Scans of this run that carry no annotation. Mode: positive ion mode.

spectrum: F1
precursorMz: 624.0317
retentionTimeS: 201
data:
  331.9524: 213
  393.9688: 303
  413.9749: 214
  415.9701: 200
  455.9843: 295
  475.9913: 323
  477.9872: 510
  540.0049: 1266
  558.0145: 462
  622.0287: 9999
  624.0325: 200

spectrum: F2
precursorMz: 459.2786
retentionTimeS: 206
data:
  94.0461: 1761
  112.0902: 2290
  120.0786: 3366
  121.0843: 1409
  129.1008: 3601
  133.0847: 9999
  136.0742: 3503
  140.0929: 1428
  142.0667: 1898
  173.0819: 1918
  177.1091: 4362
  178.1288: 2524
  200.1084: 1781
  217.0938: 2074
  221.1425: 2231
  239.1468: 1545
  288.1382: 1448
  311.1643: 1664

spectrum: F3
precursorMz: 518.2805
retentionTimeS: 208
data:
  120.0622: 2234
  129.0998: 3349
  132.0997: 4138
  157.1324: 9999
  158.0638: 3222
  175.0695: 6699
  185.1256: 6420
  189.0708: 2868
  196.1076: 2385
  203.0662: 7231
  212.1038: 2793
  247.1243: 3095
  272.1620: 4365
  302.1006: 2284
  316.1404: 2512
  325.0825: 3884
  334.1542: 2385
  518.2780: 2462

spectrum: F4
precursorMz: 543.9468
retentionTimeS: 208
data:
  116.0681: 1924
  127.0475: 4150
  129.1004: 6742
  143.0786: 2783
  173.0556: 2209
  189.0868: 1971
  213.0881: 5136
  226.1532: 9999
  233.0679: 2575
  246.1791: 3816
  258.1387: 2273
  284.1231: 5039
  285.1268: 2702
  325.2244: 2003
  343.1366: 2257
  471.3246: 3418
  497.2288: 5756
  499.2353: 2066

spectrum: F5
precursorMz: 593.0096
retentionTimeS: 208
data:
  110.0811: 337
  129.1019: 413
  130.0491: 333
  187.1093: 325
  226.1151: 405
  240.1168: 337
  270.1128: 353
  285.0160: 605
  307.0014: 9999
  308.0008: 1283
  308.2433: 321
  308.9979: 5356
  310.0029: 369
  310.9899: 361
  341.1301: 357
  359.9987: 425
  376.9994: 549
  538.7842: 349

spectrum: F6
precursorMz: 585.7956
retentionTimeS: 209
data:
  102.0540: 2732
  104.0520: 4597
  110.0702: 3103
  113.0691: 5205
  127.0509: 3476
  129.1013: 5541
  136.0753: 9999
  173.0930: 3576
  183.1110: 4655
  186.0880: 3557
  187.1422: 2612
  189.0691: 3713
  199.1071: 2712
  223.1044: 3340
  229.1277: 2690
  246.0812: 2593
  301.1396: 2553
  558.0184: 3693

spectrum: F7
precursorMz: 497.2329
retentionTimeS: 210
data:
  110.0692: 793
  129.1006: 637
  143.1444: 559
  148.0564: 793
  175.0883: 567
  189.0134: 531
  197.1284: 1183
  232.1161: 659
  248.1154: 623
  253.1714: 793
  268.1354: 552
  278.1515: 602
  300.1827: 829
  309.1532: 786
  340.1773: 524
  344.2331: 559
  384.9581: 559
  497.2336: 9999

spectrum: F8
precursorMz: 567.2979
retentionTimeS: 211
data:
  108.0417: 853
  115.0879: 425
  127.0850: 639
  129.1001: 573
  147.1123: 451
  155.0822: 547
  156.0102: 9301
  157.0144: 1047
  185.1636: 412
  212.1400: 402
  241.0804: 418
  258.1435: 494
  285.0194: 9999
  286.0231: 1037
  287.0157: 1550
  340.1813: 464
  351.1624: 438
  565.2745: 540

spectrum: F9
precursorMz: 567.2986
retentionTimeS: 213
data:
  108.0429: 1094
  109.0455: 257
  127.0838: 230
  129.1033: 472
  136.0586: 236
  155.0790: 493
  156.0105: 9999
  157.0136: 526
  158.0078: 230
  173.0775: 243
  201.0671: 511
  258.1420: 292
  285.0198: 9804
  286.0224: 1174
  287.0148: 1217
  312.1546: 323
  406.2061: 234
  565.2781: 394

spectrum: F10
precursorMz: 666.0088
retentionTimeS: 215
data:
  106.0502: 2218
  116.0709: 1128
  129.1017: 1932
  143.1229: 1102
  156.0131: 1958
  186.1211: 1466
  196.1448: 1128
  197.1308: 1362
  199.1050: 2517
  227.1011: 1609
  242.1494: 1427
  285.0213: 1141
  323.1692: 1297
  444.7585: 1089
  489.9562: 1258
  570.3353: 1517
  622.0264: 9999
  623.0325: 2153

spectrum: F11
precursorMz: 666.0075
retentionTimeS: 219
data:
  127.0877: 2043
  129.1015: 4846
  130.1054: 1750
  143.1147: 1592
  155.0828: 1665
  199.1071: 3403
  226.1152: 1640
  227.0649: 1542
  227.1003: 2778
  228.0975: 2069
  230.1490: 3257
  323.1702: 1714
  329.2148: 1775
  370.6938: 1616
  378.1992: 2057
  516.2068: 1493
  622.0280: 9999
  623.0347: 2459

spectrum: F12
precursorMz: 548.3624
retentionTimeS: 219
data:
  101.0759: 3086
  110.0689: 8100
  127.0861: 3798
  129.1008: 9999
  133.0855: 4697
  136.0759: 4011
  147.1117: 4670
  159.0929: 3193
  168.1062: 3112
  172.1051: 3852
  209.1009: 3747
  213.0874: 3325
  215.1392: 5331
  217.0804: 4116
  240.1333: 3244
  344.1236: 3903
  517.2582: 3086
  548.3583: 4301

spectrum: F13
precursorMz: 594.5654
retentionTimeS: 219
data:
  115.0831: 2292
  129.1018: 9999
  131.0834: 2717
  181.0967: 2373
  187.1062: 5922
  199.1045: 3003
  205.0907: 2292
  209.0913: 2495
  216.1341: 5497
  226.1161: 4887
  227.1006: 5698
  230.1500: 3530
  269.1210: 2800
  315.1999: 5922
  359.1380: 2656
  387.1990: 2413
  429.2803: 2272
  525.2856: 4970

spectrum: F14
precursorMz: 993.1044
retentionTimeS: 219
data:
  102.0520: 1135
  129.1008: 9999
  139.0842: 969
  195.0738: 1123
  217.0795: 1357
  226.1170: 3535
  240.1319: 1832
  244.1290: 4670
  274.1081: 1227
  313.1842: 1363
  344.1267: 1555
  355.1597: 1634
  373.1708: 1986
  470.2241: 1098
  544.2057: 1166
  585.2505: 845
  831.4076: 925
  936.4603: 913

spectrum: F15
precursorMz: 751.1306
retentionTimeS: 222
data:
  120.0800: 4528
  129.0993: 5410
  146.0925: 3069
  156.0770: 7729
  240.0971: 5678
  257.1223: 4274
  259.0828: 3745
  356.1355: 9999
  357.1380: 3974
  420.2190: 2983
  452.2121: 3901
  456.7163: 6049
  496.2133: 3249
  497.2256: 3078
  549.2704: 3925
  550.2621: 2861
  557.2918: 2971
  595.2861: 3103

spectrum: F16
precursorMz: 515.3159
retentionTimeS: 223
data:
  120.0797: 1769
  136.0742: 1980
  141.1008: 1839
  169.0956: 3000
  171.1122: 3842
  172.0705: 3601
  186.1218: 3952
  214.1148: 2385
  226.1185: 2065
  231.1670: 2182
  240.1315: 1450
  271.1372: 1761
  285.1537: 9999
  286.1484: 1722
  339.2015: 2143
  356.2283: 2245
  357.2265: 1575
  384.2205: 2010

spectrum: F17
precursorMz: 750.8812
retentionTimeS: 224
data:
  110.0704: 8637
  129.0656: 4318
  129.1016: 7670
  146.0916: 3847
  156.0773: 8925
  226.1181: 5732
  230.1457: 4843
  257.1254: 8979
  259.0845: 5390
  356.1357: 9999
  360.1978: 3691
  420.2243: 7538
  452.2139: 6782
  456.7124: 4606
  485.1858: 4006
  557.2961: 3742
  569.2856: 4162
  748.3678: 4580

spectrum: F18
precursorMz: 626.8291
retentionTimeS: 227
data:
  120.0773: 1064
  129.0995: 1583
  155.0805: 832
  181.0938: 798
  199.1050: 734
  215.1400: 798
  226.1181: 1260
  226.1565: 838
  227.1008: 977
  240.1377: 781
  272.1572: 1520
  440.7184: 919
  478.9813: 1179
  542.0058: 1011
  622.0297: 896
  623.0292: 2590
  624.0338: 9999
  625.0352: 861

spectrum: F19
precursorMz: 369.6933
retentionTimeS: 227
data:
  110.0713: 1714
  120.0798: 9999
  121.0841: 2473
  122.0920: 1449
  129.1002: 2739
  166.0852: 1731
  173.0925: 2968
  182.1299: 3091
  191.0192: 1413
  193.1322: 1643
  197.1026: 1943
  228.1350: 2031
  247.9294: 1643
  285.9867: 1413
  296.9303: 1997
  297.1863: 2120
  309.1969: 1731
  311.9573: 1484

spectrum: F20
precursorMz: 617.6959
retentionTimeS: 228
data:
  104.0515: 920
  120.0793: 2846
  129.1015: 9999
  159.0753: 1356
  197.1272: 1061
  207.1119: 2353
  209.0919: 1017
  213.0858: 1550
  226.1176: 3410
  240.1331: 1389
  244.1288: 2004
  393.9706: 1048
  455.9884: 920
  475.9927: 1020
  477.9877: 1506
  540.0038: 5175
  558.0160: 1625
  569.2560: 1506

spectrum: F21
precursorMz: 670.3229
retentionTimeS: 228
data:
  110.0718: 3967
  129.1017: 6655
  167.0804: 2863
  177.0840: 8559
  201.0664: 3061
  201.1199: 3576
  212.1023: 4697
  272.1585: 3008
  283.1375: 4340
  290.1704: 4572
  308.1682: 9999
  325.2209: 3486
  467.1918: 3186
  477.9762: 3576
  598.2146: 3274
  622.0258: 8774
  637.2968: 4235
  658.3287: 3361

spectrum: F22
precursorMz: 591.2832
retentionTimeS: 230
data:
  110.0696: 8246
  129.1019: 3591
  132.0989: 2273
  167.0800: 1852
  184.1055: 2839
  186.0838: 2007
  203.1383: 3459
  209.1021: 2284
  212.1014: 6118
  213.1051: 2018
  237.1340: 3203
  238.1209: 4843
  283.1382: 2395
  308.1688: 9999
  351.1990: 3059
  407.2347: 2561
  467.1870: 3381
  468.1900: 2561

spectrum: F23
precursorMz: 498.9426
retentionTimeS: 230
data:
  110.0712: 5048
  129.0999: 2123
  132.1012: 2863
  164.1155: 1564
  166.0593: 5746
  180.1136: 1606
  199.1085: 2043
  209.1378: 3371
  220.1070: 5229
  223.1530: 2428
  227.1021: 2123
  237.1345: 9999
  238.1339: 2306
  240.1353: 1982
  251.1492: 2978
  350.2182: 2812
  352.1931: 1537
  356.1479: 1545

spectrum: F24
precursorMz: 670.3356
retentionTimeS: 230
data:
  127.0868: 2370
  129.1015: 9999
  155.0796: 3332
  169.1324: 3957
  173.1292: 4206
  199.1077: 3100
  201.0701: 3244
  227.1012: 3584
  230.1469: 4475
  240.1361: 2798
  252.1277: 3191
  312.1551: 2851
  343.2292: 2834
  378.1966: 4028
  385.2050: 2424
  601.3172: 3530
  622.0255: 8573
  658.3431: 2512

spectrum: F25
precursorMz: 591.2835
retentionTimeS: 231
data:
  104.0509: 1158
  110.0695: 4863
  132.1006: 1597
  167.0802: 1481
  203.1378: 2027
  209.1035: 1650
  209.1391: 1548
  212.1030: 4023
  213.1022: 1310
  237.1329: 1830
  238.1177: 2619
  283.1400: 1701
  308.1708: 9999
  309.1730: 1504
  351.2007: 1266
  407.2369: 1837
  467.1857: 2098
  522.2638: 1204

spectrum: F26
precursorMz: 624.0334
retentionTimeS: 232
data:
  393.9691: 241
  455.9862: 220
  475.9929: 231
  477.9881: 471
  540.0049: 1120
  558.0160: 392
  622.0287: 9999
  624.0320: 216

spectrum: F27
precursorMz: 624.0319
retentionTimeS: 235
data:
  393.9700: 280
  455.9863: 250
  475.9930: 244
  477.9879: 473
  540.0052: 1048
  558.0143: 385
  622.0291: 9999
  624.0330: 229

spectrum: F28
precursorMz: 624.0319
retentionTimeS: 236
data:
  393.9688: 269
  415.9702: 209
  455.9864: 233
  475.9916: 293
  477.9877: 503
  540.0048: 1150
  558.0150: 468
  622.0287: 9999
  624.0312: 226

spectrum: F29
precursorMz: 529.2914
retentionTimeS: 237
data:
  104.0527: 2059
  110.0697: 4333
  115.0858: 2254
  126.0530: 2215
  129.0999: 4489
  143.1167: 8017
  152.1109: 2588
  171.1113: 4353
  185.0886: 2059
  201.1191: 2098
  202.1143: 2019
  212.1026: 2883
  213.1051: 2059
  283.1405: 2215
  305.1590: 2549
  346.6772: 2763
  394.7057: 9999
  395.2087: 3352

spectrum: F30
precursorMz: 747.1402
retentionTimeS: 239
data:
  129.0997: 9999
  136.0734: 3574
  167.0835: 3174
  173.0750: 2262
  173.1268: 2319
  197.1297: 2262
  240.1317: 2756
  244.0947: 2605
  268.1269: 2281
  268.1682: 2281
  319.1388: 2529
  370.7001: 2812
  436.7130: 2281
  474.2645: 2319
  492.2751: 4011
  493.2825: 3003
  611.3405: 2243
  740.3904: 5209

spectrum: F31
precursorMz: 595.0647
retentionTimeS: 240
data:
  104.0516: 2568
  110.0691: 3623
  120.0786: 4875
  129.1011: 8686
  169.1313: 2258
  172.1132: 4726
  185.0912: 1761
  186.1224: 3276
  199.1037: 2717
  211.1395: 2196
  217.1361: 9999
  230.1484: 2469
  240.1341: 2320
  243.1080: 2208
  244.0910: 2258
  258.1490: 2741
  298.1744: 2258
  473.2733: 1922

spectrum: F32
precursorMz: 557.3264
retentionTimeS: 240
data:
  120.0808: 3476
  129.0679: 2746
  129.1016: 8305
  130.1066: 3606
  171.1106: 9999
  175.0539: 4013
  183.1460: 5580
  199.1052: 4462
  200.1400: 3132
  211.1420: 3347
  212.0956: 3369
  213.1243: 2553
  246.1443: 2575
  294.1825: 2617
  312.1910: 4206
  326.1758: 2553
  427.2240: 3112
  456.2794: 2983

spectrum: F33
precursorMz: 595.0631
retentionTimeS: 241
data:
  120.0779: 4128
  129.0996: 7358
  130.0635: 4150
  136.0711: 4646
  155.0815: 4387
  172.1134: 9999
  203.1135: 3537
  211.1428: 6083
  212.1027: 3796
  217.1366: 4458
  219.1446: 2949
  227.1071: 3183
  230.1458: 3300
  244.0886: 4858
  277.1190: 3208
  313.1919: 3820
  473.2691: 3608
  483.2606: 3750

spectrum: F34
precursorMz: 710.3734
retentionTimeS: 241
data:
  129.1003: 9999
  155.0819: 2712
  169.1324: 4277
  197.1266: 9027
  199.1053: 3078
  227.0999: 2851
  230.1447: 5688
  240.1290: 2556
  244.1280: 2783
  256.1654: 2990
  268.1278: 2851
  311.2064: 4555
  323.1694: 3095
  329.2180: 3581
  378.1971: 4504
  434.1999: 3183
  525.3401: 2469
  547.2888: 2610

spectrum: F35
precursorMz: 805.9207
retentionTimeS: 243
data:
  129.1021: 9999
  130.1069: 2387
  157.1327: 7040
  169.0932: 1782
  172.1096: 1816
  183.1548: 1799
  185.1260: 1712
  199.1070: 3340
  227.1024: 1852
  228.1098: 2059
  230.1512: 1730
  242.1843: 2353
  243.1046: 2318
  310.1708: 3183
  328.1972: 1972
  356.1906: 4462
  384.1862: 1869
  469.2710: 2301

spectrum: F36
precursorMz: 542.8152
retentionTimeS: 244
data:
  110.0699: 3303
  120.0772: 3100
  129.1025: 5703
  171.1148: 3574
  195.1150: 3823
  197.1282: 2556
  199.1065: 2942
  210.1589: 2646
  213.1216: 6064
  227.1013: 3393
  228.1704: 2444
  229.1728: 2578
  241.1158: 9931
  242.1176: 3530
  243.1383: 3122
  330.1995: 4162
  340.1830: 9999
  510.2685: 2805

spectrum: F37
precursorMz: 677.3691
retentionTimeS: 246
data:
  110.0708: 4265
  112.0371: 3444
  129.1010: 3493
  130.0501: 2280
  169.0969: 2044
  199.1082: 2446
  207.1206: 4255
  226.0801: 9999
  227.1028: 3747
  235.1176: 5380
  244.0907: 7406
  266.1601: 2466
  315.1661: 3220
  343.1568: 2593
  363.2148: 2934
  519.7968: 3386
  520.2998: 2944
  650.3606: 2358

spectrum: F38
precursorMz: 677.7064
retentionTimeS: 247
data:
  110.0695: 3066
  112.0384: 4704
  129.1005: 2968
  132.0999: 1986
  166.0600: 2307
  199.1075: 2273
  207.1232: 3679
  226.0809: 9999
  235.1171: 8402
  244.0916: 8427
  266.1598: 4067
  284.1219: 1900
  315.1660: 4887
  343.1613: 2522
  363.2105: 1828
  519.7986: 3794
  520.3025: 1800
  650.3595: 2978

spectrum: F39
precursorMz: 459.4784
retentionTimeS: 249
data:
  101.0692: 2304
  110.0698: 9999
  119.0487: 3132
  120.0795: 7079
  129.1012: 4675
  136.0761: 9950
  166.0600: 1704
  166.0873: 3589
  207.1214: 1817
  235.0798: 1932
  235.1176: 2905
  237.1240: 2629
  253.0921: 7416
  254.0892: 1817
  312.1478: 1817
  354.1498: 1835
  364.1213: 4514
  382.1329: 4284

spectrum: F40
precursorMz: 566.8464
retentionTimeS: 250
data:
  129.0998: 9999
  136.0725: 2253
  158.0915: 2189
  162.0904: 2253
  169.1325: 2473
  183.1491: 2231
  200.1477: 1684
  209.0925: 2363
  217.1376: 3545
  229.1517: 1860
  267.1613: 1706
  284.1218: 2297
  285.1617: 2275
  343.1926: 1684
  355.1602: 1860
  399.2413: 1750
  406.1540: 1750
  499.3284: 1838

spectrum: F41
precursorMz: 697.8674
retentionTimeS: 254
data:
  120.0793: 1623
  129.1016: 4038
  130.0827: 1434
  147.1114: 2702
  155.0787: 1783
  169.1327: 9999
  170.1336: 1601
  187.1426: 5654
  197.1277: 6723
  198.1276: 1313
  200.1381: 1390
  215.1379: 5312
  218.1489: 2038
  227.1022: 2282
  298.1744: 3037
  310.2107: 3169
  390.2354: 1307
  519.2777: 1241

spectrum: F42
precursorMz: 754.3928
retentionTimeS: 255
data:
  120.0809: 2741
  129.1006: 9999
  136.0745: 2844
  169.0940: 2431
  169.1319: 3142
  197.1270: 2317
  201.1205: 2098
  230.1481: 2225
  268.1245: 2593
  312.1553: 2007
  378.1988: 3027
  393.2137: 2408
  428.7191: 2075
  492.2812: 5322
  493.2794: 2568
  601.3192: 2419
  658.3353: 4162
  688.4023: 2683

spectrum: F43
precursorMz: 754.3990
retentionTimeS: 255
data:
  129.1019: 9281
  136.0741: 6977
  155.0807: 3037
  167.0815: 3037
  169.1340: 4670
  201.0688: 3713
  230.1496: 3205
  237.1242: 2954
  240.1328: 2995
  323.1722: 2685
  378.2006: 3784
  393.2122: 4655
  466.2257: 2854
  474.2773: 2854
  492.2823: 9999
  493.2859: 2685
  658.3453: 3361
  688.4057: 4304

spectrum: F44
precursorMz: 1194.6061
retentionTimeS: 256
data:
  120.0791: 3547
  129.1012: 3142
  136.0762: 3142
  156.0769: 6098
  356.1399: 5556
  420.2270: 3733
  456.7150: 4172
  549.2683: 6991
  557.2918: 6264
  606.3269: 3698
  612.2859: 3276
  910.4625: 8139
  910.9619: 7870
  911.4589: 4443
  912.4252: 9999
  913.4279: 3935
  1158.5684: 3969
  1194.5984: 7670

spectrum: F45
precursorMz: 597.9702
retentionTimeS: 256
data:
  110.0719: 3015
  120.0788: 9521
  126.0559: 2788
  129.1009: 7690
  136.0758: 9999
  167.1204: 2712
  186.1283: 2739
  201.1234: 3291
  212.1433: 2536
  217.1356: 2763
  223.1082: 3442
  226.1192: 4272
  242.1475: 2890
  244.1221: 2588
  257.1312: 2612
  425.0267: 2488
  455.2617: 2712
  551.3155: 4672

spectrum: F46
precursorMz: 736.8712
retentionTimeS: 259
data:
  102.0539: 2563
  129.1008: 4543
  130.0628: 2021
  132.1007: 5781
  159.0894: 6757
  186.1232: 2151
  187.0718: 2976
  203.1373: 9999
  214.1174: 3984
  244.0936: 7079
  258.1060: 2466
  315.1281: 5707
  355.1765: 2490
  372.2007: 2280
  389.2000: 2578
  471.2674: 2763
  684.3742: 2868
  736.8737: 2029

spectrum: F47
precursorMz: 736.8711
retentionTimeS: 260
data:
  102.0549: 5800
  110.0711: 4028
  120.0779: 3610
  129.1004: 8944
  132.0993: 5922
  156.0773: 3071
  170.0582: 3071
  187.1060: 3610
  199.1104: 3391
  203.1376: 9999
  227.1059: 3735
  244.0956: 5331
  298.1346: 3415
  315.1370: 4226
  441.2817: 3193
  446.2187: 3537
  471.2632: 3318
  671.3063: 3293

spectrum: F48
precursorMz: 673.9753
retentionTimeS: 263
data:
  129.1013: 9999
  130.1008: 3020
  136.0717: 3396
  140.0712: 3166
  203.1028: 6308
  213.0846: 3628
  226.1179: 2474
  226.1524: 7275
  229.1228: 2495
  231.0972: 2724
  237.0488: 2390
  244.1292: 2683
  270.1923: 2724
  339.2011: 2998
  339.2353: 2746
  388.2137: 2347
  601.3143: 7817
  602.3102: 3835

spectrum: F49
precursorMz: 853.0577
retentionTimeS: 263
data:
  104.0516: 6103
  185.0905: 2820
  235.0567: 2756
  256.1266: 3496
  258.0894: 2546
  292.0772: 6244
  305.0980: 9999
  339.1651: 3320
  357.1745: 2483
  408.1075: 5058
  431.1391: 4836
  465.1272: 9379
  466.1306: 2276
  467.1252: 2663
  467.2216: 2193
  485.2374: 2561
  536.1639: 3098
  768.8920: 2276

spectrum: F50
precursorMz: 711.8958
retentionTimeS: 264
data:
  102.0549: 1244
  129.1007: 9999
  130.1037: 1300
  131.1198: 1490
  155.0796: 2624
  185.0893: 1423
  199.1040: 1929
  226.1174: 2275
  226.1623: 1278
  227.1005: 2141
  242.1851: 3564
  249.1060: 1256
  257.1701: 1401
  304.1698: 1323
  311.2074: 1726
  339.2009: 2108
  389.2534: 2556
  565.2938: 3464

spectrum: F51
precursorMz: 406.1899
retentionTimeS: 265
data:
  110.0706: 9999
  120.0802: 4121
  121.0825: 2085
  136.0741: 9594
  137.0778: 2663
  162.0970: 1612
  166.0587: 5078
  174.0890: 2741
  192.1009: 2480
  207.1220: 2558
  217.1037: 1766
  217.1331: 2248
  235.1170: 5146
  237.1218: 8110
  285.1304: 2771
  303.1432: 7143
  382.1844: 1603
  400.1916: 2142

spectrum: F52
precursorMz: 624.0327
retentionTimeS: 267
data:
  393.9701: 317
  413.9751: 211
  455.9866: 217
  475.9923: 253
  477.9868: 519
  540.0047: 1199
  558.0145: 400
  622.0287: 9999
  624.0330: 229

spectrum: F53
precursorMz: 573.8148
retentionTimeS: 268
data:
  110.0721: 3025
  129.1013: 4274
  199.1086: 3044
  201.1219: 3186
  213.0871: 3850
  217.1323: 6088
  219.1312: 4172
  226.1194: 3125
  245.1288: 5380
  293.1586: 3508
  320.1846: 3003
  408.1964: 3105
  496.2998: 3589
  517.2743: 7236
  517.7731: 2983
  568.2811: 3327
  572.0399: 3386
  573.8152: 9999

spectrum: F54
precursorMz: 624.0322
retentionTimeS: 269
data:
  331.9524: 200
  393.9695: 294
  455.9853: 212
  475.9903: 302
  477.9878: 525
  540.0052: 1120
  558.0145: 370
  622.0289: 9999
  624.0309: 215

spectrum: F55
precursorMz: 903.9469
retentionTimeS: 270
data:
  129.1019: 3208
  136.0727: 3762
  156.0736: 2317
  182.0929: 1900
  257.1566: 1881
  272.1223: 2198
  286.1379: 2158
  323.1718: 2673
  357.2122: 3999
  380.1494: 1960
  454.2653: 3921
  455.2644: 1821
  478.2226: 1900
  486.2786: 1821
  551.3160: 9999
  552.3195: 2971
  800.4109: 2178
  897.4503: 1842

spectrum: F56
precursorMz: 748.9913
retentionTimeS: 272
data:
  110.0696: 3174
  120.0788: 3369
  129.1024: 9999
  141.0993: 2978
  171.1132: 3195
  173.1254: 4738
  185.0902: 2391
  187.1426: 3523
  189.0897: 2478
  195.1144: 2588
  201.1212: 6542
  216.1304: 3022
  226.1164: 4455
  227.0998: 4152
  237.1246: 2413
  269.1205: 2304
  336.1548: 2304
  568.3074: 2435

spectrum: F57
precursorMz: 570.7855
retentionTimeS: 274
data:
  120.0790: 5170
  129.1017: 9999
  136.0750: 6352
  141.0639: 2705
  155.0804: 7558
  169.1313: 4250
  186.1243: 2827
  199.1077: 4130
  201.1227: 3286
  226.1165: 4926
  227.1029: 5746
  244.1548: 2898
  248.1618: 2922
  318.1391: 3549
  389.2512: 3237
  401.1741: 2922
  401.2111: 3020
  565.2962: 5629

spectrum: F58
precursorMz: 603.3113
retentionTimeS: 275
data:
  102.0562: 6044
  129.1011: 8246
  157.1319: 4084
  159.0901: 9789
  170.0586: 9999
  186.1227: 3925
  187.0689: 4135
  213.0851: 5497
  214.1199: 4030
  215.1349: 4030
  232.1338: 4606
  244.0936: 6044
  258.1124: 4162
  458.3019: 4450
  459.3106: 3742
  471.2706: 5312
  472.2672: 4372
  529.3409: 5366

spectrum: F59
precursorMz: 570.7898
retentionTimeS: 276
data:
  102.0543: 1391
  129.1011: 9999
  136.0752: 1451
  155.0796: 4570
  156.0811: 1589
  169.1304: 1708
  173.0908: 4096
  185.0891: 1579
  199.1040: 1333
  217.1339: 1609
  226.1199: 2961
  227.1005: 2527
  230.1465: 1964
  304.1696: 1688
  411.2239: 1293
  419.1886: 1333
  565.2968: 1777
  566.2938: 1855

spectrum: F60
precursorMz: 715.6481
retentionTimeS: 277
data:
  120.0806: 3110
  129.1009: 9999
  130.1041: 2466
  136.0722: 4226
  155.0779: 4128
  172.1082: 2427
  185.0921: 3484
  199.1033: 5009
  226.1230: 2329
  227.1008: 2973
  230.1506: 3464
  242.1839: 3640
  288.1388: 2427
  318.1467: 2290
  374.1754: 2563
  389.2552: 3091
  409.1776: 2231
  565.3019: 2680

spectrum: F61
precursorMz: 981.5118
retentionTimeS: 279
data:
  129.1007: 9999
  130.0507: 2946
  155.0817: 4257
  181.0956: 2946
  195.1120: 3198
  199.1036: 2871
  209.0902: 2846
  226.1167: 3628
  227.1026: 5869
  233.1597: 3174
  261.1600: 3325
  332.1949: 2895
  355.1577: 3879
  424.2094: 3225
  483.2918: 2971
  489.2298: 2922
  549.2586: 3728
  557.2999: 3300

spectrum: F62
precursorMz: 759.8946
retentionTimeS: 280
data:
  129.1013: 9999
  136.0729: 2529
  143.1162: 3735
  155.0805: 3908
  173.1256: 3391
  199.1075: 7548
  213.0851: 2815
  226.1149: 2739
  226.1532: 3083
  227.1057: 6894
  228.1315: 2873
  230.1123: 3371
  230.1484: 2988
  283.1385: 2470
  284.1219: 2932
  311.2065: 2490
  359.1500: 2644
  582.3542: 2644

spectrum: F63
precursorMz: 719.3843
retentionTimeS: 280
data:
  120.0790: 2588
  129.1011: 9999
  136.0743: 2773
  141.0678: 2531
  155.0792: 4585
  181.0950: 2440
  182.0796: 2181
  183.1466: 2088
  187.1093: 2458
  198.1199: 2790
  199.1043: 6171
  200.1112: 2422
  201.1207: 2163
  213.0871: 3178
  227.1020: 4011
  230.1544: 3291
  296.1807: 2329
  337.1785: 2440

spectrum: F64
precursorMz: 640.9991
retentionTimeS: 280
data:
  120.0792: 1877
  127.0859: 2472
  129.1008: 9999
  150.0927: 1896
  155.0812: 2361
  167.0823: 1487
  170.1007: 1543
  186.1188: 1525
  201.1272: 3198
  226.1542: 1672
  227.1041: 2453
  228.1299: 1599
  243.1404: 1988
  263.1432: 1505
  329.2137: 1487
  343.1646: 1784
  536.3154: 2304
  602.0170: 4069

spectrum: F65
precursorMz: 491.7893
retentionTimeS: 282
data:
  120.0781: 2778
  129.1046: 3769
  159.0729: 4326
  166.0907: 5039
  167.0912: 3015
  171.1028: 3015
  177.1108: 9999
  184.1103: 2976
  188.1007: 2697
  200.1382: 5000
  213.0814: 3808
  221.0611: 2739
  221.1337: 3730
  256.1441: 3174
  262.9497: 3215
  313.1979: 3374
  326.9239: 2817
  346.1722: 3134

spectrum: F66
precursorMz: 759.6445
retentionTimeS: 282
data:
  129.1013: 9999
  136.0752: 3750
  141.0994: 2257
  155.0782: 5307
  183.1454: 2614
  199.1057: 3911
  226.1171: 3247
  227.1023: 7612
  228.1001: 2386
  230.1500: 2402
  242.1838: 2337
  284.1966: 2257
  340.1938: 2419
  376.1554: 2402
  487.2274: 2759
  547.3082: 2500
  565.2924: 3571
  622.0255: 2500

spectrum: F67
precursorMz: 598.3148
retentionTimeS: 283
data:
  119.0464: 1197
  125.0696: 1579
  129.1007: 3093
  130.0643: 1203
  136.0745: 9999
  137.0787: 1637
  159.0887: 2407
  171.1483: 8754
  172.1516: 1470
  199.1423: 5024
  230.1126: 2123
  256.1422: 2324
  284.1390: 1618
  288.1299: 1126
  417.7152: 2084
  418.2158: 1294
  450.2438: 1470
  551.2938: 2724

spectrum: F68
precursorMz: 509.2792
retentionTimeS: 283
data:
  110.0708: 6244
  145.0442: 3798
  169.0943: 9999
  169.1322: 5131
  173.0364: 6352
  197.1273: 4431
  223.1554: 4235
  235.1175: 4345
  282.1799: 3493
  294.1858: 4672
  294.6896: 3340
  316.1765: 2773
  328.2221: 3755
  350.1878: 3210
  391.2426: 5219
  419.2392: 4824
  430.1994: 2839
  447.2686: 4541

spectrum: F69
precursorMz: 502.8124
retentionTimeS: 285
data:
  110.0801: 1653
  111.0727: 2500
  129.0996: 3025
  131.0652: 1936
  133.0848: 9999
  155.0972: 2600
  166.0599: 2661
  175.0961: 1593
  177.1093: 3911
  187.1408: 1976
  208.1480: 1633
  221.1360: 2237
  251.0768: 1976
  297.6740: 1532
  329.8740: 1532
  354.9628: 1512
  436.6509: 1532
  481.2617: 1633

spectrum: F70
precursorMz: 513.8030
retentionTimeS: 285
data:
  102.0659: 4548
  110.0691: 2190
  120.0813: 2632
  133.0849: 9999
  136.0768: 1831
  144.0735: 5219
  159.0893: 2715
  166.0905: 2800
  177.1098: 6777
  221.1367: 2106
  227.1032: 2822
  240.1093: 2505
  261.1254: 2231
  265.1267: 2042
  265.1629: 1915
  284.1341: 1726
  309.1899: 2295
  347.1616: 1958

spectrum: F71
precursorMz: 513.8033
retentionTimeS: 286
data:
  120.0795: 2954
  124.0796: 2717
  129.1006: 4775
  133.0856: 9999
  161.1177: 2005
  166.0874: 4616
  175.0305: 2031
  177.1118: 4829
  235.1189: 1874
  284.1141: 2428
  284.1777: 2295
  287.1432: 2374
  339.7267: 2428
  350.6841: 2005
  351.1644: 2031
  375.2014: 3061
  391.2551: 1794
  408.7544: 1847

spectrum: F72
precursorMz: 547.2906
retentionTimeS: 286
data:
  104.0512: 1842
  110.0699: 5122
  120.0795: 9999
  129.1003: 5541
  143.1178: 3037
  146.0588: 2342
  166.0562: 1809
  176.1185: 2132
  188.0689: 1858
  209.1411: 1809
  211.1500: 1809
  225.1614: 1842
  226.1539: 2116
  227.1035: 2181
  237.1337: 2859
  245.0715: 2278
  254.1604: 1938
  365.2278: 1987

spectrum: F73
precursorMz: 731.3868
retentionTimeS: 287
data:
  129.1005: 9999
  130.0632: 5810
  136.0737: 5400
  159.0904: 3557
  175.0693: 3222
  185.1264: 4414
  199.1053: 4487
  213.0887: 3984
  213.1205: 4860
  219.1330: 6459
  227.1020: 5307
  230.1480: 3669
  240.1334: 3239
  316.1110: 3239
  429.2270: 3520
  564.8124: 3315
  565.3115: 3630
  731.3897: 5849

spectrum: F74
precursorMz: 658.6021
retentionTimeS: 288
data:
  120.0779: 2478
  127.0850: 2590
  129.1009: 9999
  136.0744: 3393
  155.0811: 6005
  181.0938: 2411
  183.1470: 3571
  199.1079: 6137
  226.1163: 3103
  227.0998: 2722
  230.1477: 2812
  245.1233: 2455
  302.1008: 2053
  318.1394: 2276
  325.2196: 2098
  336.1491: 2590
  401.1986: 3347
  547.2786: 2522

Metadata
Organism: Homo sapiens
Instrument: maXis
This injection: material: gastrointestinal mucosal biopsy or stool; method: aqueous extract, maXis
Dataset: Human dataset
Repository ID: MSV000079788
